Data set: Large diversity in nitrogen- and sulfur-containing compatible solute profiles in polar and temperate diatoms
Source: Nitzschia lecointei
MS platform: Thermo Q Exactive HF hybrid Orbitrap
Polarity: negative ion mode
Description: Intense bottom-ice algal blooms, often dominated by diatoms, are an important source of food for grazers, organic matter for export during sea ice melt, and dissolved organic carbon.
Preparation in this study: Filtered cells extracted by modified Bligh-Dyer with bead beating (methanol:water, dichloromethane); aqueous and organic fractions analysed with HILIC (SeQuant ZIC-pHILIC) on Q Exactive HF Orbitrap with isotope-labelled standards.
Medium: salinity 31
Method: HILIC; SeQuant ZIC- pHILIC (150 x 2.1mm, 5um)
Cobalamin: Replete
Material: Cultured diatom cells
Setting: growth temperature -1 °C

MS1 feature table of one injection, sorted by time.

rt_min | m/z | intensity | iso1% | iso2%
20.72 | 201.078 | 2.1e5 | - | -
20.72 | 179.057 | 2.1e5 | - | -
20.72 | 151.050 | 2.1e5 | - | -
20.72 | 205.073 | 1.8e5 | - | -
20.72 | 151.062 | 1.8e5 | - | -
20.72 | 100.039 | 1.8e5 | - | -
20.72 | 154.061 | 1.7e5 | - | -
20.72 | 126.030 | 1.6e5 | - | -
20.72 | 176.046 | 1.4e5 | - | -
20.72 | 232.084 | 1.4e5 | - | -
20.72 | 200.094 | 1.3e5 | - | -
20.72 | 164.082 | 1.1e5 | - | -
20.72 | 176.082 | 1.0e5 | - | -
20.75 | 60.869 | 4.9e5 | - | -
20.75 | 61.027 | 3.4e5 | - | -
20.75 | 100.003 | 1.3e5 | - | -
20.77 | 226.054 | 3.2e5 | - | -
20.77 | 166.957 | 1.8e5 | - | -
20.77 | 61.007 | 1.7e5 | - | -
20.77 | 112.985 | 1.3e5 | - | -
20.78 | 185.083 | 1.1e5 | - | -
20.81 | 60.978 | 2.7e5 | - | -
20.81 | 61.027 | 2.5e5 | - | -
20.83 | 110.024 | 1.6e5 | - | -
20.85 | 60.967 | 3.0e5 | - | -
20.85 | 114.935 | 1.5e5 | - | -
20.85 | 80.011 | 1.3e5 | - | -
20.85 | 98.955 | 1.2e5 | - | -
20.85 | 99.008 | 9.3e4 | - | -
20.86 | 256.891 | 2.5e5 | - | -
20.86 | 101.060 | 1.1e5 | - | -
20.88 | 249.970 | 1.1e5 | - | -
20.89 | 235.904 | 2.2e5 | - | -
20.89 | 196.935 | 2.0e5 | - | -
20.89 | 94.992 | 1.9e5 | - | -
20.91 | 60.869 | 6.3e5 | - | -
20.91 | 329.206 | 1.8e5 | - | -
20.91 | 129.055 | 9.7e4 | - | -
20.93 | 61.115 | 6.5e5 | - | -
20.93 | 149.008 | 1.2e5 | - | -
20.94 | 305.875 | 1.6e5 | - | -
20.94 | 190.062 | 9.9e4 | - | -
20.96 | 87.044 | 1.8e5 | - | -
20.96 | 61.009 | 1.7e5 | - | -
20.96 | 115.014 | 1.1e5 | - | -
20.98 | 147.030 | 1.7e5 | - | -
20.98 | 142.040 | 1.5e5 | - | -
20.98 | 119.060 | 1.4e5 | - | -
20.98 | 146.054 | 1.4e5 | - | -
20.98 | 73.028 | 1.4e5 | - | -
20.99 | 60.979 | 2.5e5 | - | -
20.99 | 232.896 | 1.2e5 | - | -
21.01 | 110.043 | 2.2e5 | - | -
21.01 | 161.083 | 1.9e5 | - | -
21.03 | 107.043 | 5.0e5 | - | -
21.03 | 69.008 | 3.3e5 | - | -
21.03 | 144.056 | 3.2e5 | - | -
21.03 | 76.987 | 3.1e5 | - | -
21.03 | 173.083 | 2.7e5 | - | -
21.03 | 84.019 | 2.5e5 | - | -
21.03 | 135.030 | 2.4e5 | - | -
21.03 | 98.035 | 2.1e5 | - | -
21.03 | 94.004 | 2.0e5 | - | -
21.03 | 200.057 | 1.6e5 | - | -
21.03 | 104.024 | 1.6e5 | - | -
21.03 | 180.077 | 1.4e5 | - | -
21.03 | 199.062 | 1.3e5 | - | -
21.03 | 171.012 | 1.2e5 | - | -
21.04 | 172.062 | 3.0e5 | - | -
21.04 | 193.073 | 2.0e5 | - | -
21.04 | 210.078 | 1.9e5 | - | -
21.04 | 141.001 | 1.4e5 | - | -
21.04 | 137.046 | 1.4e5 | - | -
21.04 | 183.067 | 1.4e5 | - | -
21.04 | 190.918 | 1.3e5 | - | -
21.04 | 148.961 | 1.1e5 | - | -
21.06 | 224.906 | 2.4e5 | - | -
21.07 | 189.078 | 5.7e5 | - | -
21.07 | 160.051 | 4.0e5 | - | -
21.07 | 187.062 | 3.6e5 | - | -
21.07 | 188.939 | 2.9e5 | - | -
21.07 | 96.056 | 2.7e5 | - | -
21.07 | 135.055 | 2.5e5 | - | -
21.07 | 201.078 | 2.4e5 | - | -
21.07 | 184.062 | 2.3e5 | - | -
21.07 | 205.073 | 2.3e5 | - | -
21.07 | 158.047 | 1.9e5 | - | -
21.07 | 156.056 | 1.8e5 | - | -
21.07 | 185.083 | 1.8e5 | - | -
21.07 | 174.067 | 1.8e5 | - | -
21.07 | 158.035 | 1.6e5 | - | -
21.07 | 188.057 | 1.6e5 | - | -
21.07 | 149.035 | 1.5e5 | - | -
21.07 | 177.041 | 1.5e5 | - | -
21.07 | 110.024 | 1.4e5 | - | -
21.07 | 165.041 | 1.2e5 | - | -
21.07 | 278.882 | 1.0e5 | - | -
21.09 | 133.051 | 6.2e5 | - | -
21.09 | 171.067 | 6.0e5 | - | -
21.09 | 112.985 | 1.5e5 | - | -
21.09 | 203.094 | 1.5e5 | - | -
21.09 | 329.206 | 1.4e5 | - | -
21.09 | 98.955 | 1.4e5 | - | -
21.09 | 242.105 | 1.3e5 | - | -
21.12 | 60.869 | 5.4e5 | - | -
21.12 | 116.927 | 3.8e5 | - | -
21.12 | 100.985 | 3.8e5 | - | -
21.12 | 264.900 | 1.3e5 | - | -
21.12 | 101.060 | 1.1e5 | - | -
21.14 | 123.901 | 1.3e5 | - | -
21.15 | 227.478 | 2.2e5 | - | -
21.15 | 113.023 | 9.3e4 | - | -
21.17 | 108.019 | 5.8e5 | - | -
21.17 | 147.067 | 4.6e5 | - | -
21.17 | 76.003 | 2.5e5 | - | -
21.17 | 151.051 | 1.8e5 | - | -
21.17 | 98.035 | 1.8e5 | - | -
21.17 | 94.004 | 1.7e5 | - | -
21.17 | 117.019 | 1.4e5 | - | -
21.19 | 140.965 | 1.2e5 | - | -
21.19 | 132.019 | 8.1e4 | - | -
21.20 | 61.005 | 2.7e5 | - | -
21.20 | 121.028 | 2.3e5 | - | -
21.20 | 288.887 | 2.1e5 | - | -
21.22 | 164.939 | 1.7e5 | - | -
21.22 | 159.030 | 1.0e5 | - | -
21.23 | 61.027 | 3.2e5 | - | -
21.23 | 73.028 | 1.5e5 | - | -
21.23 | 105.935 | 9.5e4 | - | -
21.25 | 166.054 | 1.6e5 | - | -
21.25 | 138.019 | 1.3e5 | - | -
21.27 | 296.883 | 1.9e5 | - | -
21.27 | 285.879 | 1.9e5 | - | -
21.27 | 214.081 | 1.6e5 | - | -
21.28 | 60.869 | 6.0e5 | - | -
21.28 | 91.021 | 1.1e5 | - | -
21.30 | 146.072 | 3.3e5 | - | -
21.30 | 188.057 | 1.9e5 | - | -
21.30 | 164.082 | 1.8e5 | - | -
21.30 | 183.067 | 1.6e5 | - | -
21.30 | 115.029 | 1.6e5 | - | -
21.30 | 133.059 | 1.4e5 | - | -
21.30 | 185.083 | 1.4e5 | - | -
21.30 | 143.107 | 1.3e5 | - | -
21.31 | 61.017 | 4.0e5 | - | -
21.31 | 330.871 | 1.3e5 | - | -
21.31 | 301.806 | 9.3e4 | - | -
21.33 | 122.967 | 3.1e5 | - | -
21.36 | 210.078 | 1.6e5 | - | -
21.36 | 165.019 | 1.5e5 | - | -
21.36 | 115.003 | 1.2e5 | - | -
21.38 | 305.874 | 1.8e5 | - | -
21.38 | 179.057 | 1.6e5 | - | -
21.38 | 280.906 | 1.5e5 | - | -
21.38 | 114.935 | 1.4e5 | - | -
21.38 | 264.899 | 1.4e5 | - | -
21.39 | 60.979 | 3.0e5 | - | -
21.39 | 61.005 | 2.3e5 | - | -
21.41 | 214.080 | 2.2e5 | - | -
21.41 | 100.003 | 1.9e5 | - | -
21.41 | 61.010 | 1.9e5 | - | -
21.41 | 119.060 | 1.4e5 | - | -
21.41 | 204.089 | 1.4e5 | - | -
21.41 | 337.906 | 1.1e5 | - | -
21.41 | 158.046 | 9.0e4 | - | -
21.42 | 162.959 | 5.4e5 | - | -
21.42 | 180.958 | 2.3e5 | - | -
21.42 | 294.904 | 1.6e5 | - | -
21.42 | 73.028 | 1.4e5 | - | -
21.42 | 203.093 | 1.3e5 | - | -
21.42 | 225.089 | 1.1e5 | - | -
21.42 | 102.055 | 9.1e4 | - | -
21.44 | 94.992 | 1.8e5 | - | -
21.44 | 101.060 | 1.1e5 | - | -
21.46 | 156.056 | 1.4e5 | - | -
21.46 | 278.882 | 1.0e5 | - | -
21.47 | 262.908 | 4.7e5 | - | -
21.47 | 255.901 | 2.0e5 | - | -
21.47 | 157.123 | 1.6e5 | - | -
21.47 | 60.974 | 1.5e5 | - | -
21.47 | 152.917 | 1.5e5 | - | -
21.47 | 142.040 | 1.2e5 | - | -
21.49 | 60.869 | 4.5e5 | - | -
21.49 | 394.851 | 1.7e5 | - | -
21.49 | 107.037 | 1.5e5 | - | -
21.49 | 334.897 | 1.1e5 | - | -
21.49 | 190.918 | 9.2e4 | - | -
21.50 | 227.481 | 1.9e5 | - | -
21.50 | 246.930 | 1.5e5 | - | -
21.50 | 244.906 | 1.5e5 | - | -
21.50 | 329.206 | 1.4e5 | - | -
21.50 | 252.892 | 1.3e5 | - | -
21.54 | 87.008 | 6.6e5 | - | -
